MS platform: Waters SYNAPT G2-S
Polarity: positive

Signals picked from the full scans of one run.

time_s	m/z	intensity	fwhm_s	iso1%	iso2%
649	771.561	3.6e2	27	-	-
650	919.717	5.2e2	27	48	-
650	761.568	4.8e2	42	-	-
650	891.680	4.8e2	9	70	-
651	671.444	1.2e3	10	59	-
651	814.580	5.4e2	14	-	-
651	804.660	4.4e2	31	-	-
651	803.642	4.3e2	11	-	-
651	789.644	4.0e2	10	78	-
651	550.419	3.7e2	5	-	-
652	694.545	5.6e3	10	-	-
652	715.476	2.4e3	10	-	-
652	719.523	1.3e3	18	48	-
652	489.288	7.2e2	19	-	-
652	733.532	6.8e2	29	-	-
652	827.619	6.0e2	8	-	-
652	816.656	5.7e2	50	-	-
652	717.475	5.1e2	5	-	-
652	832.686	4.6e2	47	68	-
652	806.723	3.8e2	21	-	-
653	671.450	1.8e3	10	31	21
653	650.520	1.7e3	9	45	-
653	655.476	1.7e3	10	-	-
653	884.666	1.2e3	4	-	-
653	677.440	1.1e3	8	-	-
653	661.464	8.8e2	4	-	-
653	841.673	6.3e2	41	-	-
653	656.507	5.9e2	4	-	-
653	724.608	4.4e2	15	-	-
653	683.511	4.3e2	94	-	-
654	703.451	1.3e3	6	-	-
654	687.479	8.5e2	5	-	-
654	523.473	7.7e2	16	-	-
654	522.472	7.1e2	6	-	-
654	505.447	7.0e2	5	-	-
655	171.149	7.8e2	78	-	-
655	577.335	6.3e2	59	-	-
655	776.627	4.7e2	32	-	-
655	717.563	3.5e2	35	-	-
656	445.263	9.2e2	22	-	-
656	656.481	7.4e2	13	-	-
656	733.520	4.7e2	9	-	-
657	611.450	9.0e2	9	-	-
657	542.565	7.6e2	5	-	-
657	627.425	6.6e2	10	-	-
657	614.481	5.5e2	41	-	-
657	593.423	4.4e2	4	-	-
657	215.126	4.1e2	68	-	-
658	840.642	2.0e3	5	52	-
658	842.678	6.1e2	20	-	-
658	481.472	6.1e2	15	-	-
658	395.167	5.0e2	31	-	-
658	790.648	3.7e2	14	-	-
658	787.685	3.7e2	10	-	-
659	829.663	7.2e2	7	-	-
659	869.707	5.3e2	16	-	-
659	577.439	5.2e2	20	-	-
659	618.566	4.0e2	13	-	-
659	549.486	3.7e2	35	-	-
660	869.698	7.4e2	15	-	-
660	842.665	5.0e2	14	-	-
660	745.547	4.9e2	29	-	-
660	612.452	4.1e2	6	-	-
660	199.181	4.0e2	110	-	-
660	787.624	3.7e2	18	-	-
661	656.496	5.1e2	15	-	-
661	733.509	4.5e2	17	-	-
661	821.743	3.7e2	56	-	-
663	796.614	3.0e3	4	46	-
663	664.509	2.6e3	11	85	-
663	814.642	5.4e2	16	-	-
663	830.673	5.3e2	20	-	-
663	698.591	4.8e2	42	-	-
663	369.352	4.7e2	8	-	-
663	458.274	4.4e2	14	-	-
663	701.527	4.3e2	33	-	-
664	485.302	4.3e3	13	31	15
664	469.328	4.1e3	13	32	-
664	365.136	5.7e2	22	-	-
664	550.417	4.6e2	9	-	-
664	728.602	4.3e2	29	-	-
664	649.479	3.9e2	19	-	-
665	801.638	6.4e2	19	-	-
665	445.260	5.6e2	5	-	-
665	600.519	4.7e2	23	-	-
665	556.441	3.9e2	37	-	-
666	972.735	4.0e2	22	-	-
666	612.644	3.6e2	11	-	-
667	820.736	7.6e2	11	-	-
667	706.505	5.4e2	17	-	-
667	626.569	3.6e2	5	-	-
667	825.695	3.5e2	13	-	-
668	752.587	3.3e3	4	46	-
668	559.517	7.6e2	6	31	-
668	808.731	7.0e2	5	-	-
668	537.535	5.3e2	6	-	-
668	813.627	4.5e2	11	-	-
668	605.477	4.3e2	22	-	-
668	447.349	4.2e2	16	-	-
669	556.409	6.8e2	9	-	-
669	301.075	5.6e2	15	-	-
669	720.521	5.6e2	37	-	-
669	430.974	5.1e2	18	-	-
669	868.642	4.5e2	10	-	-
669	684.579	4.1e2	12	67	-
669	658.511	3.7e2	6	-	-
670	705.504	9.9e2	27	-	-
670	691.489	8.1e2	22	-	-
670	351.017	6.4e2	28	-	-
670	553.369	5.6e2	7	-	-
670	801.694	5.3e2	27	-	-
670	447.344	4.8e2	11	-	-
670	828.660	4.1e2	27	-	-
670	790.636	3.5e2	11	-	-
671	621.450	8.3e2	23	-	-
671	271.060	6.3e2	28	-	-
671	843.672	5.4e2	9	-	-
671	720.534	4.6e2	9	-	-
671	731.578	4.5e2	50	-	-
671	700.519	4.2e2	60	-	-
671	777.547	4.0e2	13	-	-
672	700.571	6.4e2	10	42	-
672	870.739	5.7e2	56	71	-
672	255.065	4.7e2	16	-	-
672	917.691	3.6e2	30	-	-
672	537.394	3.5e2	5	-	-
673	729.559	3.9e2	17	-	-
673	905.691	3.9e2	8	-	-
673	710.582	3.5e2	7	-	-
674	708.560	2.6e3	4	46	-
674	448.375	1.0e3	6	-	-
674	682.510	7.0e2	41	-	-
674	747.556	6.8e2	28	-	-
674	689.532	6.0e2	25	-	-
674	622.452	5.2e2	20	44	-
674	688.492	4.9e2	15	-	-
674	761.569	4.7e2	12	-	-
675	593.417	6.9e3	8	36	13
675	577.444	3.8e3	9	34	7
675	572.488	2.5e3	8	44	-
676	383.315	1.8e3	9	25	-
676	449.359	7.4e2	5	-	-
676	732.520	5.3e2	7	-	-
676	532.469	4.7e2	6	-	-
677	831.678	8.6e2	7	-	-
677	539.379	6.1e2	20	-	-
677	776.546	5.3e2	9	-	-
677	580.512	4.6e2	10	-	-
677	704.548	4.0e2	44	63	-
677	856.727	4.0e2	9	-	-
677	668.617	3.8e2	10	-	-
677	827.658	3.7e2	21	-	-
679	822.752	1.1e3	26	63	-
679	732.507	9.9e2	44	43	-
679	439.194	6.0e2	21	-	-
679	601.440	5.6e2	12	-	-
679	908.703	5.3e2	24	-	-
679	736.542	4.9e2	14	-	-
679	870.700	4.9e2	49	-	-
679	857.690	4.9e2	11	-	-
679	720.524	4.5e2	22	-	-
679	780.706	4.3e2	29	-	-
679	635.489	4.2e2	19	-	-
679	570.456	4.2e2	74	-	-
679	910.713	4.1e2	11	-	-
679	783.725	4.0e2	32	-	-
679	726.622	3.8e2	37	-	-
679	964.761	3.6e2	15	-	-
680	607.391	1.6e3	7	58	-
680	721.504	1.3e3	10	71	-
680	731.491	7.5e2	9	-	-
680	708.513	7.3e2	7	45	-
680	551.326	6.6e2	8	-	-
680	797.739	5.4e2	34	-	-
680	495.267	5.0e2	9	-	-
680	250.178	4.3e2	42	-	-
680	665.382	3.7e2	4	-	-
680	723.482	3.6e2	8	-	-
680	908.258	3.6e2	54	-	-
680	816.709	3.5e2	10	-	-
681	693.530	2.4e3	11	82	-
681	664.534	2.1e3	4	50	-
681	680.479	1.1e3	8	68	-
681	304.302	6.5e2	8	-	-
681	845.681	4.4e2	9	-	-
681	813.696	4.4e2	23	-	-
681	731.522	4.2e2	12	-	-
682	954.749	3.9e2	6	-	-
682	834.748	3.5e2	12	-	-
683	680.488	6.7e2	11	-	-
683	149.023	4.3e2	14	-	-
683	215.126	4.1e2	25	-	-
683	379.194	3.8e2	49	-	-
683	549.486	3.8e2	19	-	-
683	801.640	3.7e2	13	-	-
684	485.302	3.7e3	4	29	-
684	469.329	3.5e3	4	34	-
684	814.575	9.4e2	11	68	-
684	772.526	8.2e2	12	66	-
684	521.384	7.1e2	7	-	-
684	395.168	4.7e2	19	-	-
684	692.490	4.1e2	7	-	-
684	734.532	4.0e2	14	-	-
684	724.605	3.6e2	10	-	-
685	494.565	3.1e3	6	37	-
685	124.087	8.7e2	104	-	-
686	638.482	5.6e2	19	41	-
686	495.357	5.6e2	22	-	-
686	919.699	4.3e2	7	-	-
686	499.322	4.1e2	8	-	-
686	177.112	3.9e2	80	-	-
686	773.570	3.9e2	29	-	-
686	510.324	3.5e2	29	-	-
687	820.637	5.4e2	12	-	-
687	621.360	5.2e2	14	-	-
687	732.529	4.5e2	12	-	-
687	914.676	4.0e2	76	-	-
688	620.508	1.3e3	4	-	-
688	891.670	5.4e2	44	-	-
688	842.668	5.2e2	34	-	-
688	761.573	4.6e2	11	-	-
688	834.758	3.6e2	8	80	-
688	865.669	3.5e2	9	-	-
689	499.316	4.6e2	18	-	-
689	761.607	4.5e2	24	-	-
689	483.343	4.4e2	19	-	-
689	809.567	3.8e2	8	-	-
691	765.561	7.6e2	20	-	-
691	869.694	6.7e2	12	-	-
691	921.721	4.4e2	13	-	-
691	393.298	3.7e2	11	-	-
691	476.408	3.5e2	5	-	-
692	402.357	5.1e2	47	-	-
692	672.541	4.1e2	13	-	-
692	952.735	3.5e2	9	-	-
693	843.669	4.8e2	11	-	-
693	793.592	4.7e2	37	-	-
693	594.369	4.5e2	46	-	-
693	656.488	4.2e2	14	-	-
693	900.805	3.9e2	24	-	-
693	856.683	3.8e2	40	-	-
693	790.645	3.6e2	19	-	-
693	946.756	3.5e2	16	-	-
694	764.557	1.6e3	14	-	-
694	830.664	4.7e2	24	-	-
694	846.752	4.4e2	50	-	-
694	787.676	4.2e2	48	-	-
695	790.576	1.3e3	17	51	-
695	457.274	1.2e3	6	-	-
695	921.738	9.2e2	30	-	-
695	782.723	8.9e2	9	-	-
695	544.457	8.0e2	8	-	-
695	920.733	6.8e2	32	-	-
695	551.500	5.3e2	19	-	-
695	821.741	4.6e2	26	-	-
695	740.675	4.1e2	18	-	-
695	754.689	3.8e2	32	-	-
695	893.698	3.7e2	14	-	-
696	327.253	6.4e3	6	-	-
696	814.586	8.3e2	41	-	-
696	1038.762	6.5e2	4	-	-
696	898.766	4.2e2	11	-	-
696	910.718	3.5e2	24	-	-
697	1035.748	4.5e3	4	64	-
697	445.257	5.5e2	8	-	-
697	173.078	5.4e2	13	-	-
697	473.308	5.2e2	45	-	-
697	813.629	4.3e2	19	-	-
697	967.721	3.5e2	7	-	-
698	696.648	2.2e3	12	55	-
698	505.182	9.6e2	161	-	-
698	312.363	4.0e2	36	-	-
698	789.603	3.8e2	16	-	-
699	638.556	5.0e2	8	-	-
699	820.618	4.6e2	26	-	-
699	325.212	3.7e2	21	-	-
700	816.589	1.6e3	10	45	23
700	722.547	1.3e3	9	-	-
700	782.714	5.7e2	6	-	-
700	702.534	4.1e2	19	-	-
701	641.587	2.9e3	4	-	-
701	815.649	1.1e3	9	-	-
701	843.692	9.6e2	8	-	-
701	738.570	7.1e2	23	-	-
701	621.364	5.8e2	15	-	-
701	719.510	5.3e2	7	-	-
701	994.738	3.8e2	10	-	-
701	484.252	3.8e2	10	-	-
703	640.586	5.4e3	7	40	-
703	727.537	5.2e2	12	-	-
703	677.473	4.2e2	19	-	-
703	667.605	3.9e2	17	-	-
703	865.678	3.8e2	47	-	-
703	556.442	3.7e2	15	-	-
703	882.692	3.6e2	8	-	-
703	684.572	3.5e2	17	-	-
704	689.487	7.5e2	31	-	-
704	817.652	5.2e2	15	-	-
704	806.723	4.1e2	20	-	-
704	866.693	3.7e2	16	-	-
704	863.632	3.6e2	15	-	-
705	722.551	1.8e3	12	68	-
705	816.652	6.2e2	39	-	-
705	808.741	6.1e2	11	-	-
705	733.511	5.7e2	28	47	-
705	668.615	4.2e2	26	-	-
706	697.656	6.2e2	5	-	-
706	301.075	5.2e2	76	-	-
706	815.587	4.1e2	9	-	-
706	801.635	4.0e2	12	-	-
706	818.603	3.9e2	10	-	-
707	950.713	6.9e2	16	51	-
707	701.526	6.1e2	9	-	-
707	768.699	4.5e2	20	58	-
707	787.623	4.0e2	37	-	-
707	893.681	3.9e2	10	-	-
707	435.199	3.8e2	13	-	-
707	866.681	3.7e2	16	-	-
708	610.576	1.2e3	7	-	-
708	337.105	4.7e2	40	-	-
708	621.352	3.6e2	8	-	-
708	665.388	3.5e2	23	-	-
709	764.557	8.1e2	17	-	-
709	645.461	7.5e2	82	-	-
709	869.696	6.6e2	12	-	-
709	500.907	4.5e2	65	-	-
709	726.619	3.6e2	11	-	-
710	906.683	9.0e2	9	46	-
710	747.549	7.1e2	10	-	-
710	900.801	6.4e2	30	-	-
710	280.097	4.6e2	31	-	-
710	818.661	4.3e2	11	-	-
710	892.673	4.2e2	37	-	-
710	782.584	4.0e2	16	-	-
710	871.649	3.8e2	7	-	-
710	255.065	3.6e2	26	-	-
711	441.297	1.4e3	13	-	-
711	844.687	9.3e2	18	-	-
711	666.636	8.5e2	13	46	-
711	811.759	7.1e2	17	-	-
711	920.715	6.1e2	12	-	-
711	768.710	5.9e2	23	-	-
711	917.705	5.3e2	27	-	-
711	902.720	4.8e2	12	-	-
711	393.297	4.8e2	14	-	-
711	848.779	4.4e2	11	-	-
711	691.489	4.3e2	21	-	-
711	821.734	4.1e2	9	-	-
711	705.546	4.0e2	34	-	-
711	825.691	4.0e2	21	71	-
711	649.479	3.9e2	27	-	-
711	187.144	3.6e2	14	-	-
711	766.689	3.5e2	18	-	-
712	666.642	8.0e2	14	49	-
712	738.574	6.4e2	7	-	-
712	832.238	5.5e2	9	-	-
713	801.636	5.9e2	29	-	-
713	598.627	4.9e2	90	-	-
713	556.442	3.5e2	18	-	-
715	489.209	8.0e2	25	-	-
715	841.659	5.9e2	13	-	-
715	853.723	4.7e2	15	-	-
715	773.662	4.6e2	13	-	-
715	664.508	4.3e2	13	-	-
715	746.541	3.9e2	48	-	-
715	572.487	3.6e2	10	-	-
715	845.688	3.6e2	15	-	-
715	946.746	3.6e2	15	-	-
716	682.502	6.5e2	10	68	-
716	731.520	4.4e2	48	-	-
716	874.793	3.9e2	4	77	-
716	856.724	3.5e2	40	-	-
717	666.601	8.5e2	25	-	-
717	462.290	6.9e2	74	-	-
717	367.021	5.9e2	20	-	-
717	855.694	5.1e2	9	-	-
717	473.308	3.8e2	10	-	-
717	552.634	3.7e2	34	-	-
718	831.671	9.2e2	8	-	-
718	732.519	8.8e2	10	-	-
718	862.664	7.6e2	12	67	-
718	324.061	5.5e2	30	-	-
718	691.482	5.5e2	3	-	-
718	510.327	4.6e2	70	-	-
718	777.545	4.1e2	14	-	-
718	523.599	3.8e2	9	-	-
718	717.563	3.6e2	35	-	-
718	722.580	3.5e2	11	-	-
719	862.656	7.8e2	10	-	-
719	733.528	7.4e2	27	-	-
719	703.548	3.7e2	12	-	-
720	726.535	6.1e2	32	-	-
720	745.538	5.8e2	37	-	-
720	714.585	4.8e2	16	64	-
720	551.506	4.6e2	18	-	-
720	946.757	4.4e2	36	83	-
720	177.112	3.5e2	51	-	-
721	323.058	2.8e3	51	-	-
721	843.692	1.1e3	16	-	-
721	775.613	5.6e2	28	-	-
